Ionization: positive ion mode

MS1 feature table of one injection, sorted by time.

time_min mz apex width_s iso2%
5.87 100.961 2.0e1 11 -
5.87 130.969 1.8e1 6 -
5.87 313.912 1.1e1 8 -
5.87 128.033 7.6e0 6 -
5.88 124.960 1.3e1 13 -
5.88 103.965 1.1e1 9 -
5.90 178.994 1.9e1 16 -
5.90 224.073 8.1e0 4 -
5.95 811.348 2.7e1 14 -
5.95 302.866 1.3e1 7 -
5.97 763.335 2.6e1 4 -
6.00 851.993 1.8e1 5 -
6.04 135.973 1.8e1 29 -
6.07 306.897 8.1e0 8 -
6.09 818.231 2.8e1 9 -
6.09 589.276 1.3e1 7 -
6.10 109.972 1.5e1 20 -
6.10 184.928 1.3e1 7 -
6.10 711.057 9.1e0 7 -
6.10 155.969 8.1e0 9 -
6.12 112.018 2.3e1 6 -
6.12 187.927 2.2e1 6 -
6.12 130.970 2.1e1 5 -
6.12 126.969 1.2e1 4 -
6.16 128.954 1.7e1 7 -
6.17 250.872 1.1e1 10 -
6.19 698.108 2.3e1 4 -
6.19 146.063 9.1e0 7 -
6.21 600.011 2.9e1 6 -
6.21 112.018 2.9e1 6 -
6.21 368.116 2.2e1 10 -
6.21 105.035 1.6e1 8 -
6.21 162.045 1.5e1 4 -
6.21 595.204 1.2e1 6 -
6.21 102.510 1.1e1 19 -
6.22 243.891 1.1e1 16 -
6.24 100.961 1.9e1 6 -
6.26 182.966 2.4e1 51 -
6.26 147.934 7.1e0 6 -
6.27 114.969 2.5e1 11 -
